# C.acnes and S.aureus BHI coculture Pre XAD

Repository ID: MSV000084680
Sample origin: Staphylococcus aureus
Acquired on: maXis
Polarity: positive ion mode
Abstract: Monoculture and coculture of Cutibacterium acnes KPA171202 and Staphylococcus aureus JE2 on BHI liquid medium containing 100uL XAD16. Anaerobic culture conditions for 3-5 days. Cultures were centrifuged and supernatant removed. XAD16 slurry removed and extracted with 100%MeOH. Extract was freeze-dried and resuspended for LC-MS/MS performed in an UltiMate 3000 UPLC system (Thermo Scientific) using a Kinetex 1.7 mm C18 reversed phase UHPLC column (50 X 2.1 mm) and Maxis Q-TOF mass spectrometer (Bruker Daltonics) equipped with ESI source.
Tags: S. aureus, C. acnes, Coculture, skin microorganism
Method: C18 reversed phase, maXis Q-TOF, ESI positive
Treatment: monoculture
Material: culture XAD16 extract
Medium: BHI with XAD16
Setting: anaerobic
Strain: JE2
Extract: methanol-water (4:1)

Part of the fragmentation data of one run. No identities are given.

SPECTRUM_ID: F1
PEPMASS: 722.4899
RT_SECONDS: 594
peak	peak_mz	Intensity
1	551.3276	100
2	685.4351	91
3	495.2654	87
4	607.3913	75
5	663.4533	41
6	552.3311	34
7	608.3945	32
8	496.2686	28
9	439.2032	18
10	664.4567	17
11	609.3974	7
12	553.3373	6
13	686.4407	6
14	440.2064	4
15	497.2742	4
16	665.4612	3
17	383.1408	3

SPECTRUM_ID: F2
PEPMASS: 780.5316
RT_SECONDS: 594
peak	peak_mz	Intensity
1	551.3282	100
2	607.3914	86
3	495.2644	55
4	663.4550	53
5	608.3936	31
6	552.3312	27
7	664.4595	23
8	496.2720	21
9	118.0862	12
10	609.3979	11
11	439.2006	11
12	116.0730	6
13	553.3322	5
14	665.4565	5
15	497.2750	3
16	610.4009	2
17	440.2035	2

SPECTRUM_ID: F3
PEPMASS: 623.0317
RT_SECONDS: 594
peak	peak_mz	Intensity
1	540.0058	100
2	623.0322	92
3	477.9888	41
4	558.0170	32
5	393.9705	22
6	475.9927	21
7	455.9875	21
8	413.9774	14
9	541.0076	13
10	415.9728	13
11	331.9541	12
12	351.9605	9
13	457.9831	8
14	478.9912	6
15	289.9428	6
16	373.9641	5
17	353.9565	4
18	333.9507	4

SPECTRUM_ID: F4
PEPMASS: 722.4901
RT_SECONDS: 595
peak	peak_mz	Intensity
1	551.3271	100
2	495.2645	89
3	685.4341	87
4	607.3892	79
5	663.4518	45
6	552.3314	34
7	608.3938	33
8	496.2680	24
9	439.2029	19
10	664.4557	17
11	553.3317	8
12	609.3954	6
13	497.2696	5
14	686.4367	5
15	440.2043	4
16	665.4601	4
17	383.1435	2

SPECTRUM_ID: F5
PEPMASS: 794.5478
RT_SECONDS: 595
peak	peak_mz	Intensity
1	607.3909	100
2	551.3279	94
3	495.2659	69
4	663.4536	62
5	608.3944	39
6	552.3301	35
7	664.4590	31
8	496.2688	20
9	132.1027	17
10	439.2010	11
11	609.3979	9
12	665.4550	7
13	553.3361	5
14	497.2738	3

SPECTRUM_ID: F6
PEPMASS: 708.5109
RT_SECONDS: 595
peak	peak_mz	Intensity
1	551.3312	100
2	495.2646	97
3	607.3903	74
4	663.4546	47
5	552.3283	36
6	496.2674	33
7	608.3969	29
8	664.4570	22
9	244.1274	18
10	439.2059	17
11	497.2686	10
12	553.3523	10
13	440.2078	7
14	245.1277	7
15	609.3995	6
16	213.1577	5
17	366.2052	5
18	147.0747	5

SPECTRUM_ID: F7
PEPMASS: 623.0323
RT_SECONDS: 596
peak	peak_mz	Intensity
1	540.0057	100
2	623.0319	90
3	477.9885	39
4	558.0165	34
5	475.9919	23
6	393.9710	20
7	455.9872	20
8	413.9774	15
9	415.9714	14
10	331.9537	12
11	351.9608	10
12	541.0096	9
13	289.9434	6
14	457.9832	6
15	353.9562	6
16	559.0193	5
17	373.9646	5
18	290.9279	5

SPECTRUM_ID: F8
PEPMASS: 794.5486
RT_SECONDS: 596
peak	peak_mz	Intensity
1	551.3292	100
2	607.3901	94
3	663.4531	70
4	495.2647	70
5	608.3937	40
6	552.3310	32
7	664.4562	30
8	496.2673	23
9	132.1020	21
10	439.2000	10
11	665.4590	7
12	609.3998	6
13	553.3329	6
14	497.2691	5
15	440.2107	2

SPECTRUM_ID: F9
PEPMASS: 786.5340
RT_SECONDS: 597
peak	peak_mz	Intensity
1	124.0872	100
2	125.0835	26
3	551.3254	24
4	607.3878	20
5	495.2632	18
6	663.4498	10
7	552.3262	8
8	608.3954	8
9	664.4528	6
10	496.2733	5
11	439.1990	3
12	123.0931	3
13	126.0754	3
14	122.0957	3
15	440.2079	2

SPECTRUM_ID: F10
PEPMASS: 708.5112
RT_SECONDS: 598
peak	peak_mz	Intensity
1	495.2656	100
2	551.3292	91
3	607.3883	90
4	663.4538	49
5	552.3312	38
6	496.2721	36
7	608.3963	27
8	244.1293	23
9	439.2031	20
10	664.4500	20
11	440.2054	9
12	497.2769	8
13	383.1453	6
14	609.3926	5
15	245.1297	5
16	705.5261	5
17	553.3347	5
18	665.4607	4

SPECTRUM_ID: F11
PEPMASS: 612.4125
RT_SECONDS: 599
peak	peak_mz	Intensity
1	612.4106	100
2	447.2939	43
3	389.2476	27
4	233.1715	25
5	117.0890	22
6	331.2117	21
7	505.3331	19
8	308.1476	17
9	564.3745	14
10	563.3724	13
11	313.1971	12
12	157.1207	10
13	506.3312	10
14	448.2973	9
15	176.1370	8
16	609.4236	8
17	175.1273	7
18	244.1302	7

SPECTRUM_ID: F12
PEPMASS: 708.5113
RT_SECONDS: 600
peak	peak_mz	Intensity
1	495.2638	100
2	551.3252	85
3	607.3896	65
4	663.4549	44
5	552.3318	34
6	496.2713	24
7	664.4583	23
8	608.3917	22
9	439.1999	14
10	244.1294	10
11	553.3238	9
12	497.2818	6
13	440.2054	4
14	665.4695	4
15	409.1951	4
16	183.1436	3
17	609.4084	3
18	258.9671	3

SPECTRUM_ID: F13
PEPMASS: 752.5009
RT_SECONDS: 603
peak	peak_mz	Intensity
1	551.3267	100
2	495.2646	89
3	607.3894	70
4	552.3288	51
5	663.4542	46
6	496.2661	30
7	664.4559	27
8	608.4003	23
9	439.2030	23
10	685.4407	9
11	686.4400	8
12	609.3980	7
13	665.4570	6
14	440.2078	4
15	304.0944	4
16	553.3275	4
17	351.1376	4
18	183.0579	3

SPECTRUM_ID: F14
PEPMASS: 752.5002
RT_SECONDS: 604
peak	peak_mz	Intensity
1	495.2636	100
2	551.3260	92
3	607.3882	89
4	663.4490	42
5	608.3915	37
6	552.3286	36
7	439.2048	33
8	496.2676	26
9	664.4591	19
10	686.4306	13
11	685.4346	12
12	609.4031	10
13	497.2732	9
14	665.4780	6
15	498.2881	6
16	553.3301	4
17	332.2009	4
18	383.1380	4

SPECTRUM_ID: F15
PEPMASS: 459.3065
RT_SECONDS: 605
peak	peak_mz	Intensity
1	459.3089	100
2	457.3496	43
3	107.0855	3
4	175.0820	3
5	206.0269	3
6	455.4713	2

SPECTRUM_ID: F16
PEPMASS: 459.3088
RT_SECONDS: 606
peak	peak_mz	Intensity
1	459.3072	100
2	457.3480	75
3	145.1040	3
4	139.1265	3
5	135.1140	2
6	275.0719	2
7	120.0843	2
8	131.0417	2
9	365.2494	2
10	255.1697	2
11	242.0767	2

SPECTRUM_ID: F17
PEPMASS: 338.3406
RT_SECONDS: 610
peak	peak_mz	Intensity
1	224.1277	100
2	225.1308	37
3	336.2533	26
4	110.1072	6
5	226.1362	6
6	150.0947	5
7	250.0337	5
8	99.0441	5
9	295.1751	5
10	218.1223	5
11	107.0633	4
12	336.1892	4
13	182.0720	4
14	279.1583	4
15	97.0280	4
16	135.1213	4
17	256.2361	4
18	163.1517	4

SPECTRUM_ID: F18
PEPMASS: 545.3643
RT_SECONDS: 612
peak	peak_mz	Intensity
1	545.3662	100
2	157.1217	15
3	215.1688	10
4	543.3080	6
5	115.0779	6
6	483.3915	6
7	156.0702	6
8	183.0669	5
9	370.2607	5
10	429.2852	4
11	543.4634	4
12	165.0611	4
13	543.3898	4
14	293.1586	4
15	116.0669	4
16	177.0887	4
17	377.2042	4
18	189.0961	4

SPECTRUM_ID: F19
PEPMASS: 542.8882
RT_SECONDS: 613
peak	peak_mz	Intensity
1	157.1212	100
2	215.1637	63
3	482.3820	61
4	429.2774	61
5	540.5296	53
6	295.1891	45
7	370.2496	44
8	353.2316	40
9	115.0702	34
10	311.2881	30
11	256.2631	29
12	233.1738	29
13	177.0923	28
14	524.3434	26
15	117.0882	23
16	447.2866	22
17	436.3290	22
18	216.0835	21

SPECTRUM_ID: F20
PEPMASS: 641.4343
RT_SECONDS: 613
peak	peak_mz	Intensity
1	641.4334	100
2	280.1568	40
3	389.2493	25
4	175.1316	24
5	505.3371	24
6	447.2929	24
7	563.3757	19
8	298.1681	14
9	477.3124	14
10	506.3335	10
11	117.0893	10
12	390.2576	9
13	639.4351	9
14	429.2898	8
15	115.0739	8
16	448.2955	8
17	283.2616	8
18	313.1956	8

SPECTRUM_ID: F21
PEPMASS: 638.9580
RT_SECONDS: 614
peak	peak_mz	Intensity
1	175.1347	100
2	389.2522	79
3	505.3322	72
4	233.1742	67
5	280.1549	64
6	117.0920	58
7	447.2876	54
8	331.2103	45
9	477.3136	42
10	234.1510	34
11	298.1603	33
12	621.4129	30
13	115.0728	28
14	255.1581	27
15	506.3394	26
16	561.3487	24
17	637.3864	23
18	429.2772	23

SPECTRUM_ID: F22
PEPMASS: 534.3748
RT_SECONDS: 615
peak	peak_mz	Intensity
1	282.2784	100
2	403.2007	40
3	459.2711	28
4	299.3062	23
5	157.1200	18
6	281.2944	15
7	233.1679	12
8	283.2669	12
9	516.3407	11
10	295.1850	10
11	460.2653	8
12	515.3247	8
13	253.1014	7
14	531.2675	7
15	97.0674	7
16	488.3264	7
17	149.0231	7
18	215.1675	7

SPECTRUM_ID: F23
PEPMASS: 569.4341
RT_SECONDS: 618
peak	peak_mz	Intensity
1	363.2686	100
2	569.4352	71
3	157.0998	42
4	307.2057	42
5	251.1438	34
6	219.1742	33
7	364.2710	26
8	163.1106	9
9	310.3134	8
10	142.0794	8
11	513.3782	7
12	236.1237	7
13	282.2829	6
14	252.1493	6
15	283.2808	5
16	220.1802	5
17	284.2958	5
18	237.1209	5

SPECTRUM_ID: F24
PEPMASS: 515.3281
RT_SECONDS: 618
peak	peak_mz	Intensity
1	403.2033	100
2	347.1430	70
3	291.0778	39
4	404.2074	22
5	459.2651	18
6	348.1430	15
7	215.0459	8
8	197.0342	7
9	292.0794	6
10	271.1079	6
11	405.2116	5
12	147.1146	4
13	461.2676	4
14	460.2757	4
15	193.1235	3
16	229.0452	3
17	228.1957	3
18	225.1129	3

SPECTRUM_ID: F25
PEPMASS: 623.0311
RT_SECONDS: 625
peak	peak_mz	Intensity
1	540.0049	100
2	623.0312	82
3	477.9882	38
4	558.0173	37
5	475.9941	26
6	393.9709	24
7	455.9861	22
8	413.9770	16
9	541.0096	14
10	331.9540	13
11	415.9714	13
12	457.9807	8
13	351.9605	7
14	373.9639	7
15	289.9425	6
16	395.9659	5
17	478.9879	5
18	290.9296	4

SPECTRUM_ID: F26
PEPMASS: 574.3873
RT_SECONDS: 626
peak	peak_mz	Intensity
1	574.3871	100
2	157.1200	23
3	241.0706	7
4	465.2538	7
5	545.3666	6
6	401.2165	6
7	371.2426	6
8	170.0516	5
9	151.0767	5
10	215.1617	5
11	570.5690	5
12	572.0314	5
13	429.2734	5
14	411.2605	4
15	195.0622	4
16	174.0011	4
17	505.3325	4
18	331.2599	4

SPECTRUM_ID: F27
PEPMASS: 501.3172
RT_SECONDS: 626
peak	peak_mz	Intensity
1	501.3181	100
2	485.3151	8
3	461.2765	6
4	486.3129	4
5	499.3895	3
6	175.1438	3
7	164.9933	3
8	445.3682	3
9	332.2001	3
10	257.0944	2
11	123.0408	2
12	448.3571	2
13	457.4068	2
14	499.3242	2
15	328.1075	2
16	499.2834	2
17	311.1260	2
18	334.2499	2

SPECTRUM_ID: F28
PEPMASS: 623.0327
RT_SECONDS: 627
peak	peak_mz	Intensity
1	540.0060	100
2	623.0308	97
3	477.9896	38
4	558.0157	37
5	393.9691	23
6	475.9957	22
7	455.9863	20
8	413.9782	16
9	415.9730	15
10	331.9543	12
11	541.0098	12
12	289.9430	9
13	351.9580	9
14	457.9844	6
15	125.9922	5
16	290.9280	5
17	478.9903	5
18	353.9577	5

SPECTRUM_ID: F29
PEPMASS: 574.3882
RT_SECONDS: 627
peak	peak_mz	Intensity
1	574.3838	100
2	157.1233	19
3	215.1625	10
4	429.2788	9
5	371.2361	6
6	572.0307	6
7	353.2289	6
8	158.1289	5
9	273.1965	4
10	389.2516	4
11	465.2403	4
12	223.0570	4
13	531.3474	4
14	175.1362	4
15	247.1314	4
16	563.3677	4
17	545.3645	3
18	313.1944	3

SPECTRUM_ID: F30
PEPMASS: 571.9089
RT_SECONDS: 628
peak	peak_mz	Intensity
1	157.1231	100
2	117.0919	35
3	215.1659	34
4	429.2813	32
5	283.2636	27
6	568.5646	27
7	371.2358	24
8	411.2762	22
9	233.1792	21
10	311.2965	20
11	469.3165	18
12	353.2327	18
13	569.5674	17
14	295.1900	17
15	115.0785	16
16	241.0717	16
17	570.2596	15
18	158.1285	14

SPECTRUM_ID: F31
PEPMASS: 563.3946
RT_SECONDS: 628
peak	peak_mz	Intensity
1	560.5197	100
2	282.2792	59
3	310.3119	52
4	561.5226	39
5	157.1215	33
6	299.3034	31
7	281.2925	24
8	327.3371	19
9	561.3868	14
10	115.0748	12
11	309.3257	12
12	311.3102	12
13	371.2420	12
14	237.1132	10
15	215.1639	8
16	295.1879	7
17	353.2325	7
18	372.2379	7

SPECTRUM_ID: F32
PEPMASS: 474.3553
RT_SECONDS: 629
peak	peak_mz	Intensity
1	474.3524	100
2	362.2287	69
3	471.3659	20
4	472.3747	20
5	432.2031	14
6	173.0895	10
7	250.1055	10
8	266.1756	9
9	155.0674	9
10	363.2320	8
11	119.0861	7
12	197.0711	7
13	193.1264	6
14	167.1212	6
15	211.0994	5
16	251.1036	5
17	360.2181	5
18	269.1895	5

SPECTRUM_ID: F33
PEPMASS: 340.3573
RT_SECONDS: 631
peak	peak_mz	Intensity
1	340.3568	100
2	338.2841	35
3	294.1697	7
4	134.0991	6
5	295.1681	5
6	214.1250	4
7	293.1852	4
8	112.0729	4
9	338.3335	4
10	159.1237	4
11	260.1269	4
12	178.0829	3
13	212.0829	3
14	296.1867	3
15	154.0672	3
16	268.2080	3
17	128.1082	3
18	142.1601	3

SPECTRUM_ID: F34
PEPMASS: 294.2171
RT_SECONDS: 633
peak	peak_mz	Intensity
1	249.1612	100
2	294.2196	58
3	125.0715	51
4	221.1647	44
5	247.1443	36
6	137.0700	28
7	250.1623	18
8	193.1329	18
9	165.1041	12
10	134.0999	9
11	136.1126	8
12	208.2093	7
13	221.1204	7
14	219.1129	7
15	292.1952	7
16	191.1229	7
17	148.0805	7
18	192.1017	6

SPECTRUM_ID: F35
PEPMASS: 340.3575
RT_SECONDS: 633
peak	peak_mz	Intensity
1	338.2837	100
2	340.3578	96
3	134.0979	12
4	180.1057	6
5	294.1711	5
6	102.0921	5
7	298.1556	5
8	109.1046	4
9	155.1409	4
10	267.1952	4
11	158.1596	4
12	280.2020	4
13	283.0011	4
14	181.0700	3
15	228.2208	3
16	144.1396	3
17	297.1906	3
18	145.1442	3

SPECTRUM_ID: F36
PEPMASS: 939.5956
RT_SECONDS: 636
peak	peak_mz	Intensity
1	939.5948	100
2	528.2997	9
3	416.1730	6
4	415.1723	5
5	472.2370	5
6	471.2342	4
7	527.3052	4
8	219.1729	3
9	564.2250	3
10	582.2344	3
11	638.3030	3
12	661.4216	2
13	641.4323	2
14	619.2800	2
15	640.4183	2
16	583.3723	2
17	620.3029	2
18	563.2112	2

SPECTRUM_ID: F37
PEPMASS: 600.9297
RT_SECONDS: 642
peak	peak_mz	Intensity
1	157.1223	100
2	158.1275	21
3	429.2811	20
4	487.3222	20
5	215.1641	19
6	175.1349	15
7	233.1711	15
8	353.2275	15
9	115.0784	11
10	411.2725	10
11	371.2425	9
12	527.3522	8
13	255.1511	8
14	447.2871	8
15	558.0163	8
16	299.3022	8
17	177.1213	7
18	282.2776	7

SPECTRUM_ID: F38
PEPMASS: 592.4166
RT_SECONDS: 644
peak	peak_mz	Intensity
1	157.1220	100
2	327.3375	57
3	310.3128	41
4	213.0750	35
5	115.0742	34
6	481.2733	30
7	309.3283	29
8	311.3101	25
9	215.1644	20
10	487.3203	18
11	234.0186	18
12	533.3849	16
13	158.1239	16
14	573.3635	16
15	149.0220	16
16	371.2346	16
17	101.0752	16
18	193.0493	16

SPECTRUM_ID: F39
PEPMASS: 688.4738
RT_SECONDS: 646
peak	peak_mz	Intensity
1	688.4786	100
2	685.4362	37
3	628.4533	30
4	686.4479	30
5	308.1499	29
6	516.3284	17
7	629.4712	14
8	326.1779	9
9	263.1352	8
10	244.1338	7
11	143.0827	7
12	574.3305	7
13	309.1580	6
14	261.1503	6
15	400.2365	6
16	515.3242	5
17	120.0855	5
18	328.1891	5

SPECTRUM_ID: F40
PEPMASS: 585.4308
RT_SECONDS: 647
peak	peak_mz	Intensity
1	585.4335	100
2	219.1756	57
3	305.1912	52
4	558.0211	15
5	220.1789	14
6	249.1285	12
7	294.1936	9
8	282.2777	8
9	455.2990	8
10	399.2300	8
11	283.2894	7
12	522.2623	7
13	211.0558	7
14	454.2805	6
15	213.0770	6
16	445.3279	6
17	299.3117	6
18	343.1631	6

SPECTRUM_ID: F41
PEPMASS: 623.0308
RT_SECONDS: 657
peak	peak_mz	Intensity
1	540.0078	100
2	623.0314	91
3	477.9899	37
4	558.0205	32
5	393.9715	28
6	475.9951	24
7	455.9863	17
8	413.9765	16
9	415.9723	14
10	331.9544	12
11	541.0110	10
12	351.9610	10
13	289.9431	8
14	353.9541	8
15	457.9831	7
16	478.9915	6
17	204.9742	5
18	333.9488	5

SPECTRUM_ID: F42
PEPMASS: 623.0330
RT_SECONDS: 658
peak	peak_mz	Intensity
1	540.0073	100
2	623.0344	91
3	477.9902	34
4	558.0181	31
5	475.9949	23
6	455.9865	20
7	393.9695	18
8	413.9751	15
9	415.9743	14
10	351.9608	13
11	541.0096	12
12	331.9531	10
13	478.9907	7
14	457.9790	6
15	289.9444	6
16	269.9381	6
17	353.9617	5
18	309.9494	5

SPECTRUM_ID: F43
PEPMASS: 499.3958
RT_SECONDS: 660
peak	peak_mz	Intensity
1	499.3979	100
2	120.0825	7
3	322.1552	6
4	257.0519	5
5	156.1089	5
6	199.1727	5
7	167.1183	5
8	234.0079	5
9	172.0115	5
10	334.2573	5
11	121.9748	4

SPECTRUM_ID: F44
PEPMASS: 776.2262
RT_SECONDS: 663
peak	peak_mz	Intensity
1	355.0698	100
2	299.0626	62
3	359.0280	59
4	223.0647	35
5	356.0689	27
6	285.0073	24
7	371.1028	23
8	357.0710	20
9	429.0863	19
10	360.0273	17
11	373.0841	17
12	239.0952	11
13	167.0536	11
14	281.0508	11
15	372.1085	10
16	445.1253	10
17	430.0939	10
18	300.0646	10

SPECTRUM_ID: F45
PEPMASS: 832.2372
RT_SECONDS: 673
peak	peak_mz	Intensity
1	355.0707	100
2	299.0622	99
3	239.0959	69
4	359.0320	46
5	167.0555	45
6	356.0709	39
7	300.0654	36
8	415.0354	29
9	225.0409	24
10	240.0927	18
11	344.9777	17
12	373.0821	17
13	285.0083	16
14	357.0724	14
15	221.0873	13
16	429.0870	13
17	416.0411	12
18	281.0548	12

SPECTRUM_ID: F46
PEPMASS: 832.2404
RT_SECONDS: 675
peak	peak_mz	Intensity
1	355.0705	100
2	239.0955	80
3	299.0628	77
4	359.0267	38
5	167.0556	38
6	356.0693	26
7	225.0425	25
8	415.0382	25
9	300.0638	24
10	357.0682	15
11	373.0783	14
12	240.0951	14
13	281.0498	14
14	429.0932	11
15	285.0105	11
16	360.0237	10
17	301.0610	9
18	221.0848	8

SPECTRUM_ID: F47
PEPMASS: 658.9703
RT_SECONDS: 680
peak	peak_mz	Intensity
1	157.1226	100
2	215.1652	30
3	177.1154	27
4	371.2433	26
5	233.1714	21
6	273.2091	19
7	99.0790	18
8	353.2368	15
9	429.2935	14
10	274.2114	14
11	165.0956	12
12	603.3949	12
13	411.2735	12
14	133.1061	12
15	656.4380	11
16	291.2182	11
17	657.2866	11
18	196.0652	10

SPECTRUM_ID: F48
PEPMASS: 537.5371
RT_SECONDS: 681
peak	peak_mz	Intensity
1	282.2790	100
2	299.3054	12
3	281.2965	11
4	283.2830	10
5	476.2010	4
6	223.1007	3
7	237.0338	3
8	95.0881	3
9	368.1364	3
10	363.1602	3
11	380.1512	3
12	467.1952	3

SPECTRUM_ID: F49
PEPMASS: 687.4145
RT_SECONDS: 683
peak	peak_mz	Intensity
1	687.4188	100
2	685.4384	16
3	645.3826	9
4	95.0876	6
5	515.3644	6
6	299.0652	6
7	261.0947	4
8	685.3890	4
9	137.1114	4
10	97.0633	4
11	190.1190	4
12	118.0814	4
13	276.0564	4
14	324.1463	4
15	481.3000	4

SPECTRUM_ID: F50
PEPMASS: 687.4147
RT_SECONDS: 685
peak	peak_mz	Intensity
1	687.4119	100
2	685.4393	16
3	515.3655	6
4	223.0685	6
5	669.4140	6
6	647.3624	6
7	242.2829	6
8	281.2550	5
9	123.0419	5
10	328.0850	5
11	641.2311	5
12	133.1065	4
13	238.1055	4
14	619.5256	4
15	176.0828	4

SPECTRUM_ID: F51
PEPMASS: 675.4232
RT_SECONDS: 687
peak	peak_mz	Intensity
1	675.4253	100
2	673.5181	9
3	137.9676	7
4	138.0764	7
5	503.3773	6
6	391.1758	6
7	331.1735	5

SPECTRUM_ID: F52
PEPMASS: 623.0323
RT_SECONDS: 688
peak	peak_mz	Intensity
1	540.0070	100
2	623.0333	92
3	558.0149	39
4	477.9882	35
5	475.9926	29
6	393.9678	21
7	455.9838	17
8	413.9737	16
9	415.9714	13
10	411.9803	12
11	457.9899	11
12	541.0032	11
13	331.9521	11
14	395.9683	10
15	289.9420	10
16	351.9611	10
17	373.9648	9
18	333.9518	9

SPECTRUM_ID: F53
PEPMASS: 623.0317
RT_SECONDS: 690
peak	peak_mz	Intensity
1	623.0311	100
2	540.0049	98
3	477.9889	46
4	475.9967	29
5	558.0189	28
6	413.9758	18
7	455.9816	18
8	393.9740	16
9	331.9512	14
10	415.9759	13
11	351.9590	12
12	391.9795	10
13	289.8902	9
14	478.9935	9
15	373.9640	9
16	541.0107	7
17	333.9475	7
18	329.9604	7

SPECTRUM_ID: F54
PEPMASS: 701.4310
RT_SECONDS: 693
peak	peak_mz	Intensity
1	701.4282	100
2	699.5569	6
3	168.0952	5
4	437.2110	4
5	676.1990	4

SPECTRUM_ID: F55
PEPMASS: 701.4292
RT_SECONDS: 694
peak	peak_mz	Intensity
1	701.4292	100
2	536.2274	2
3	606.2622	2
4	399.2265	2
5	140.9817	2
6	351.1706	2
7	430.0922	2
8	393.0394	2
9	231.0776	2
10	633.3372	2
11	323.1580	2

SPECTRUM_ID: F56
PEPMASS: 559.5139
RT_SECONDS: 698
peak	peak_mz	Intensity
1	559.5161	100
2	228.1087	7
3	331.1280	7
4	155.0703	6
5	383.1533	6
6	165.0154	6
7	225.0659	6
8	351.2946	6
9	184.0679	5
10	199.1056	5
11	162.0472	5
12	198.1889	5
13	501.4577	5

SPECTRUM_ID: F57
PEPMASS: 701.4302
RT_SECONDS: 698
peak	peak_mz	Intensity
1	699.4127	100
2	701.4260	89
3	223.0639	11
4	424.1429	5
5	115.0769	5
6	217.1315	5
7	433.2508	4
8	195.1151	4
9	214.9910	4
10	448.2558	4
11	283.2964	4
12	505.3485	4

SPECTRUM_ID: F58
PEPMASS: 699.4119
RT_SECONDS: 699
peak	peak_mz	Intensity
1	699.4109	100
2	697.4740	8
3	567.3560	7
4	511.2603	6
5	311.3163	6
6	229.0488	6
7	373.2746	5
8	321.1993	5
9	634.3141	5
10	495.2777	5

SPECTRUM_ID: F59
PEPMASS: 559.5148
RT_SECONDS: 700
peak	peak_mz	Intensity
1	559.5170	100
2	557.4951	9
3	139.1115	8
4	345.1481	7
5	225.1170	7
6	303.0509	6
7	170.0285	6
8	183.0992	6
9	257.1151	6
10	164.0660	6
11	197.0442	5
12	275.1009	5

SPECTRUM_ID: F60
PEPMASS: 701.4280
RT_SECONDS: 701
peak	peak_mz	Intensity
1	701.4329	100
2	699.4138	40
3	134.0365	5
4	462.2823	5
5	227.0391	4
6	175.1096	4
7	647.3741	4
8	275.0592	4
9	569.3204	4
10	314.1959	4
11	171.0826	4

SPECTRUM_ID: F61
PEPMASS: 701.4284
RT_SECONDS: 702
peak	peak_mz	Intensity
1	701.4255	100
2	699.4144	26
3	445.0167	5
4	363.3124	4
5	431.1031	4
6	210.0444	4
7	143.0784	4
8	361.0532	4

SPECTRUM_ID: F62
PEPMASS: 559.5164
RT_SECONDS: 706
peak	peak_mz	Intensity
1	559.5181	100
2	557.4338	60
3	247.1554	6
4	211.9791	6
5	230.0896	6
6	362.0708	6
7	459.3382	6

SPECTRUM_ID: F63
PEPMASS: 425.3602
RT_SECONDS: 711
peak	peak_mz	Intensity
1	425.3615	100
2	157.1331	8
3	265.1001	8
4	176.0666	8
5	321.1805	6
6	248.0206	6
7	132.9958	6
8	281.0771	5
9	185.0166	5
10	249.0666	5

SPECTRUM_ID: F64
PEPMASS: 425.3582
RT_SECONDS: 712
peak	peak_mz	Intensity
1	425.3577	100
2	423.1947	5
3	423.2957	5
4	311.2878	4
5	379.2277	4
6	289.1093	4
7	142.1264	4
8	237.0814	4

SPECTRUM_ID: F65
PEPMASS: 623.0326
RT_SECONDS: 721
peak	peak_mz	Intensity
1	623.0322	100
2	540.0054	90
3	558.0168	31
4	477.9899	26
5	475.9950	24
6	415.9820	21
7	393.9673	21
8	291.9393	19
9	351.9560	16
10	455.9927	16
11	331.9549	13
12	413.9745	13
13	391.9750	12
14	247.9414	9
15	327.9528	9
16	559.0135	9
17	287.9482	9
18	269.9959	8

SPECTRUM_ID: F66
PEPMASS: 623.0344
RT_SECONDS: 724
peak	peak_mz	Intensity
1	540.0071	100
2	623.0384	83
3	415.9751	52
4	477.9918	49
5	558.0211	46
6	393.9678	33
7	475.9980	23
8	413.9773	19
9	457.9831	17
10	455.9863	16
11	267.9417	14
12	391.9691	14
13	541.0191	13
14	334.9480	13
15	416.9604	13
16	331.9543	12
17	269.9381	10
18	621.3911	10

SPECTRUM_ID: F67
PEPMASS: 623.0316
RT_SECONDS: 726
peak	peak_mz	Intensity
1	540.0103	100
2	623.0337	97
3	558.0161	46
4	475.9918	43
5	477.9898	40
6	455.9892	35
7	331.9568	28
8	621.4182	24
9	351.9603	23
10	393.9734	22
11	413.9803	19
12	457.9925	17
13	541.0053	13
14	415.9603	13
15	329.9573	13
16	391.9743	13
17	373.9508	12
18	621.4733	12

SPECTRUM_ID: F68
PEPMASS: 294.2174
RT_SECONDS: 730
peak	peak_mz	Intensity
1	249.1595	100
2	221.1626	39
3	294.2153	38
4	193.1348	22
5	247.1435	22
6	125.0720	19
7	237.1190	18
8	137.0665	17
9	250.1598	15
10	164.1081	11
11	134.0868	10
12	248.1450	7
13	135.0981	7
14	292.2320	7
15	152.1089	7
16	192.1224	6
17	292.2015	6
18	252.1635	6

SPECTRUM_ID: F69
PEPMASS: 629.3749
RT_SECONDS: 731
peak	peak_mz	Intensity
1	629.3749	100
2	627.3610	12
3	123.0453	6
4	584.3037	6
5	275.1119	5
6	184.0757	5

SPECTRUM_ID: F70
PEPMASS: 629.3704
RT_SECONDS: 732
peak	peak_mz	Intensity
1	629.3776	100
2	139.0738	3
3	462.1646	3

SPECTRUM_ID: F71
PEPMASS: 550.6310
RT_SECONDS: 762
peak	peak_mz	Intensity
1	550.6288	100
2	298.3442	10
3	388.1805	7
4	301.0469	6
5	547.2947	6
6	162.0169	6
7	270.0439	5
8	371.1489	5
9	463.3495	5
10	289.1497	5
11	321.2083	5
12	303.0783	5
13	233.0954	5
14	234.0126	5
15	247.0215	5

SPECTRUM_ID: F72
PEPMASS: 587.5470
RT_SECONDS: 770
peak	peak_mz	Intensity
1	587.5469	100
2	453.3695	8
3	104.9939	7
4	474.3305	5
5	209.1189	5
6	224.0466	5

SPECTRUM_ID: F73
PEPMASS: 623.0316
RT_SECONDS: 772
peak	peak_mz	Intensity
1	623.0331	100
2	540.0009	94
3	455.9836	49
4	477.9809	42
5	558.0209	39
6	351.9590	37
7	457.9803	32
8	541.0018	32
9	415.9691	27
10	125.9957	25
11	475.9901	25
12	333.9481	25
13	273.0343	24
14	139.1151	21
15	123.9968	20
16	413.9757	19

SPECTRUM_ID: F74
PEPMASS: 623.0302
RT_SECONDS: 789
peak	peak_mz	Intensity
1	623.0317	100
2	540.0058	95
3	477.9879	37
4	558.0179	34
5	393.9699	23
6	475.9928	20
7	455.9881	18
8	415.9717	15
9	541.0066	12
10	331.9551	12
11	413.9790	8
12	351.9626	8
13	289.9419	7
14	457.9810	7
15	269.9374	5
16	373.9669	5
17	353.9559	5
18	478.9930	4
